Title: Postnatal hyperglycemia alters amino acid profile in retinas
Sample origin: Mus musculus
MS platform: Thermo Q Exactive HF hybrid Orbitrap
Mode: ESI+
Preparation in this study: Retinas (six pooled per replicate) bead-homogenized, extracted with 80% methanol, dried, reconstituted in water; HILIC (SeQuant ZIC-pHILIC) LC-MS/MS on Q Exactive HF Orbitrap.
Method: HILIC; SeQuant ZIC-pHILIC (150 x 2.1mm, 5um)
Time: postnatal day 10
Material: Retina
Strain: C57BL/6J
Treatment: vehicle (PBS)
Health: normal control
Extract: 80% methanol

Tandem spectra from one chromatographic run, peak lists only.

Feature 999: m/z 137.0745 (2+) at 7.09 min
#;ProductMz;RA [%]
1;55.0298;22
2;67.0298;10
3;82.0406;26
4;92.0247;8
5;94.0405;55
6;110.0353;100
7;119.0355;93
8;120.0199;4

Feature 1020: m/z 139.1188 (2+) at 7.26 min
#;ProductMz;RA [%]
1;81.0453;8
2;92.1108;100
3;122.0714;3
4;139.1200;2

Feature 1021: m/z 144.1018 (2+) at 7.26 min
#;ProductMz;RA [%]
1;55.0551;1
2;58.0659;13
3;69.0026;1
4;72.3904;2
5;78.1564;1
6;80.1201;1
7;84.0814;11
8;144.1019;100

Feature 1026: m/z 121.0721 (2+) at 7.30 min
#;ProductMz;RA [%]
1;61.0404;100
2;63.3222;4
3;77.3030;3
4;88.3572;5
5;100.5305;4
6;133.8389;4

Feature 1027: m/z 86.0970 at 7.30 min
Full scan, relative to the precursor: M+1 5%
#;ProductMz;RA [%]
1;69.0707;13
2;70.9421;6
3;86.0971;100

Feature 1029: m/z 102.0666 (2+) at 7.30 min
#;ProductMz;RA [%]
1;61.0403;100
2;74.0969;62
3;82.0334;43
4;86.2850;42
5;89.3598;42
6;90.3487;41
7;94.7509;43

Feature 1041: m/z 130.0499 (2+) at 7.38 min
#;ProductMz;RA [%]
1;56.0501;7
2;84.0450;100
3;130.0499;17

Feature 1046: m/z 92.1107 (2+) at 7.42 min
#;ProductMz;RA [%]
1;52.8613;27
2;88.6865;22
3;92.1109;100
4;100.5313;26
5;109.5411;24

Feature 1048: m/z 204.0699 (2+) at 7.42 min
#;ProductMz;RA [%]
1;57.0343;3
2;60.0815;19
3;85.0290;100
4;144.1021;2
5;145.0495;18
6;211.0840;3

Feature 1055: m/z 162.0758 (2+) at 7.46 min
#;ProductMz;RA [%]
1;56.0502;28
2;84.0450;100
3;102.0556;3
4;116.0709;71
5;130.0500;38
6;145.0495;12
7;162.0763;16

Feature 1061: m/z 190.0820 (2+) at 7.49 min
#;ProductMz;RA [%]
1;56.5475;3
2;61.0404;77
3;64.2336;4
4;77.7708;4
5;84.0450;61
6;98.0604;8
7;104.5194;4
8;116.0710;21
9;130.0500;100
10;157.0767;4

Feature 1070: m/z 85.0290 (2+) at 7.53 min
#;ProductMz;RA [%]
1;54.0033;1
2;57.0343;15
3;63.4183;1
4;69.3289;1
5;72.4505;1
6;83.0933;1
7;85.0290;100

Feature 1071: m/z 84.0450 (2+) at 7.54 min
#;ProductMz;RA [%]
1;56.0502;57
2;57.3084;2
3;59.1145;2
4;65.4683;2
5;69.9828;2
6;75.7720;2
7;84.0450;100
8;86.6952;2
9;93.1878;2
10;97.0307;2
11;100.3523;2

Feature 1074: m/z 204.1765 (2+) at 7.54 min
#;ProductMz;RA [%]
1;57.0342;3
2;60.0815;20
3;85.0290;100
4;144.1017;3
5;145.0495;19

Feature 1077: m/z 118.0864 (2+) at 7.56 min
#;ProductMz;RA [%]
1;58.0659;34
2;59.0737;29
3;118.0865;100

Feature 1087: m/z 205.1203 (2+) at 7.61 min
#;ProductMz;RA [%]
1;57.0343;3
2;60.0815;21
3;61.0849;10
4;85.0290;100
5;86.0323;75
6;145.0497;11
7;145.1055;3
8;146.0529;21

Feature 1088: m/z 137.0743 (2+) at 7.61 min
#;ProductMz;RA [%]
1;55.0298;25
2;67.0298;9
3;82.0406;27
4;92.0248;7
5;94.0405;49
6;110.0353;100
7;119.0354;81

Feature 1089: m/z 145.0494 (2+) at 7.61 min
#;ProductMz;RA [%]
1;51.9870;6
2;62.9298;59
3;71.0500;11
4;71.3164;7
5;84.5627;6
6;85.0291;91
7;95.0130;28
8;98.3230;7
9;99.0445;35
10;113.0233;12
11;115.3988;6
12;121.9666;100
13;127.0394;8
14;145.0499;33
15;149.7418;8

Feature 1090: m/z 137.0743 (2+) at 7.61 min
#;ProductMz;RA [%]
1;55.0298;26
2;67.0298;9
3;82.0406;32
4;92.0249;7
5;94.0405;49
6;110.0353;100
7;119.0355;86

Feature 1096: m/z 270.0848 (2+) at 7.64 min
#;ProductMz;RA [%]
1;94.0406;3
2;110.0352;6
3;111.0389;4
4;119.0355;3
5;120.0394;4
6;137.0458;100
7;138.0500;86

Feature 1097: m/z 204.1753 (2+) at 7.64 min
#;ProductMz;RA [%]
1;57.0343;3
2;60.0815;19
3;85.0290;100
4;144.1019;3
5;145.0496;19

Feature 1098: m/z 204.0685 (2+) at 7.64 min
#;ProductMz;RA [%]
1;57.0343;3
2;60.0815;20
3;85.0290;100
4;144.1019;3
5;145.0495;20

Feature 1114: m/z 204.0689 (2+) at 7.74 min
#;ProductMz;RA [%]
1;57.0342;3
2;60.0815;20
3;85.0290;100
4;144.1018;2
5;145.0495;18

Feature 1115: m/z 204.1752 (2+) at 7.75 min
#;ProductMz;RA [%]
1;57.0342;3
2;60.0815;20
3;85.0290;100
4;144.1020;3
5;145.0496;19

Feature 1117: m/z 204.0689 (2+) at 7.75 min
#;ProductMz;RA [%]
1;57.0343;3
2;60.0815;20
3;85.0290;100
4;144.1019;3
5;145.0495;19

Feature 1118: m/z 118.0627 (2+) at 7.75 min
#;ProductMz;RA [%]
1;58.0659;100
2;59.0737;82

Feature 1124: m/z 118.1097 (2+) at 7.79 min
#;ProductMz;RA [%]
1;58.0659;100
2;59.0737;80

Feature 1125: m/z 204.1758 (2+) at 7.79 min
#;ProductMz;RA [%]
1;57.0342;3
2;60.0815;20
3;85.0290;100
4;144.1017;3
5;145.0495;19

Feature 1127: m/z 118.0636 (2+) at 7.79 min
#;ProductMz;RA [%]
1;58.0659;100
2;59.0737;83

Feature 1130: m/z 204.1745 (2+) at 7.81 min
#;ProductMz;RA [%]
1;57.0343;3
2;60.0815;19
3;85.0290;100
4;144.1018;2
5;145.0495;19

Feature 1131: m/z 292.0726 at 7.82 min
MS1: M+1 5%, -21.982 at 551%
#;ProductMz;RA [%]
1;156.1256;2
2;159.0278;100
3;160.0318;91
4;215.1277;3
5;226.1896;3
6;243.3030;3
7;251.8900;2
8;292.0729;62

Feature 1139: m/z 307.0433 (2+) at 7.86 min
#;ProductMz;RA [%]
1;63.5033;3
2;83.8526;3
3;175.0022;29
4;188.0560;4
5;213.3043;13
6;213.3303;24
7;214.0903;3
8;307.0445;100

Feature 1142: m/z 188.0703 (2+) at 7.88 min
#;ProductMz;RA [%]
1;91.0548;13
2;115.0545;10
3;117.0575;4
4;117.0697;2
5;118.0654;40
6;142.0653;4
7;143.0731;12
8;144.0808;18
9;146.0600;100
10;170.0601;5
11;188.0706;55

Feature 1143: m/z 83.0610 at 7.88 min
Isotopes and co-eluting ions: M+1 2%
#;ProductMz;RA [%]
1;53.6137;42
2;66.7130;32
3;75.1422;31
4;83.0608;100

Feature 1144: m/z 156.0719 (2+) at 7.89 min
#;ProductMz;RA [%]
1;60.0573;100
2;63.0181;58
3;77.0281;6
4;78.0676;6
5;89.0552;2
6;91.0402;7
7;107.0659;19
8;109.0637;93
9;110.0716;4
10;138.0486;67
11;156.0721;20

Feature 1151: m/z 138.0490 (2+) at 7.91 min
#;ProductMz;RA [%]
1;55.0298;3
2;55.1114;2
3;56.0331;1
4;59.6083;1
5;63.0181;9
6;89.0423;3
7;91.0403;13
8;91.1076;7
9;91.1131;2
10;94.7067;2
11;95.0436;4
12;98.8318;1
13;110.0350;3
14;111.0308;2
15;111.0393;9
16;115.4024;2
17;120.0395;10
18;133.8370;2
19;135.2368;1
20;138.0499;100

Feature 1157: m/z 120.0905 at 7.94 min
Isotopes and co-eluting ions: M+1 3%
#;ProductMz;RA [%]
1;58.0659;28
2;59.0691;5
3;59.0736;24
4;60.0769;3
5;120.0910;100

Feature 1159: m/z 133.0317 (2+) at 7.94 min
#;ProductMz;RA [%]
1;53.0393;5
2;57.0343;6
3;58.9957;12
4;61.0114;76
5;70.0739;6
6;72.0037;6
7;74.9905;5
8;75.0268;4
9;77.0062;5
10;85.0112;8
11;85.0289;13
12;86.0969;9
13;87.0269;100
14;87.1003;38
15;91.0218;3
16;105.0005;6
17;105.0373;6
18;133.0319;46

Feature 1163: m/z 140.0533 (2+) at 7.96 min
#;ProductMz;RA [%]
1;66.0346;4
2;67.0379;6
3;69.0535;3
4;93.0453;7
5;94.0486;32
6;95.0607;2
7;96.0579;2
8;96.0642;14
9;98.0433;2
10;122.0436;66
11;140.0539;100

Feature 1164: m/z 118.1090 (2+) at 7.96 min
#;ProductMz;RA [%]
1;58.0659;100
2;59.0737;88
